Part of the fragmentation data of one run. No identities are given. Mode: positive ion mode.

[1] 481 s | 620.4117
227.9264	70
269.9337	73
274.9293	71
287.9426	60
289.9408	109
290.9261	64
331.9507	125
351.9580	98
393.9702	117
413.9760	113
455.9858	107
475.9937	98
477.9886	139
540.0053	367
558.0164	131
617.9310	92
618.4333	61
620.4106	999

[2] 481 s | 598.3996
85.1006	13
89.0601	18
133.0828	21
177.1086	17
232.1299	11
313.2702	10
339.3280	9
380.2810	12
559.3323	8
579.4193	11
580.4366	9
587.4099	30
587.8991	15
588.4039	8
595.3518	11
595.9216	51
596.4246	37
598.3972	999

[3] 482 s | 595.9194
89.0574	344
95.0861	221
113.1332	217
133.0845	322
155.0991	221
177.1120	329
311.2966	804
336.2513	243
461.2631	221
579.4446	228
587.4110	340
587.9134	494
592.9001	281
593.3972	221
593.4271	389
594.3433	191
594.4114	348
595.9227	999

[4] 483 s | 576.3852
89.0605	12
133.0835	27
144.0768	10
166.0878	14
177.1130	18
210.1132	9
221.1373	9
254.1435	12
337.3124	8
439.2516	10
565.3942	22
565.8917	19
566.3885	8
573.3739	9
573.4216	30
573.9074	45
574.4088	34
576.3843	999

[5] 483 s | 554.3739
89.0587	30
133.0875	29
134.0854	16
177.1122	29
199.1207	12
221.1319	12
254.1404	23
276.1555	16
320.1800	11
336.2592	9
417.2439	14
417.7544	9
421.2369	9
543.3751	16
551.3949	35
551.8940	36
552.3907	30
554.3718	999

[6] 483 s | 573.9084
89.0602	132
133.0841	87
177.1110	54
210.1176	39
232.1292	49
254.1395	34
276.1555	75
336.7800	31
337.3003	48
377.2144	32
439.2570	64
543.8756	48
565.3973	185
565.8970	78
566.3925	42
571.4163	999
572.0180	45
573.9131	185

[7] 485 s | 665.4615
109.0987	13
184.0732	54
211.0962	18
227.1253	30
311.2964	23
409.2188	53
410.2277	25
455.3738	20
477.3546	76
478.3585	15
479.3796	13
505.3489	32
605.3214	12
661.9216	17
662.4220	28
663.4501	62
663.9013	21
665.4593	999

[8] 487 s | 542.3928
81.0314	606
101.0951	144
115.0963	135
115.1133	339
117.0889	281
173.1532	999
174.1555	112
175.1315	120
185.1352	475
214.1540	692
231.1925	290
232.1225	120
243.1782	178
272.1988	84
429.2879	105
539.3527	264
540.3474	228
540.8359	101

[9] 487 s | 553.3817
109.0995	16
133.0834	26
173.1537	37
214.1515	28
228.0454	16
243.1968	18
283.1756	16
286.9486	17
321.2424	15
331.1690	13
336.6596	14
395.2064	15
466.8224	16
549.3299	14
550.8721	17
551.3274	25
551.3798	36
553.3829	999

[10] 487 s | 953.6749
125.1092	7
283.2610	7
309.2802	8
311.2971	9
377.2106	7
435.3054	8
454.1790	7
800.0324	9
949.5354	8
949.6309	16
949.7300	25
950.6228	15
950.6713	11
950.7230	16
950.9070	8
951.6177	23
952.1216	12
953.6758	999

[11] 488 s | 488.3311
89.0582	32
131.0736	10
133.0852	21
155.0998	17
177.1153	18
232.1290	13
233.1112	32
235.1301	17
351.2020	17
351.6906	12
465.2622	13
477.3402	23
477.8369	12
478.3494	17
481.2675	15
485.3569	11
485.8471	14
488.3321	999

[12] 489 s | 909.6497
133.0831	6
227.1237	9
905.5532	10
905.6096	22
905.6974	18
906.0706	10
906.5735	17
906.6951	18
907.0705	8
907.5507	21
907.5927	23
907.6578	9
907.7015	9
908.0785	13
909.6492	999
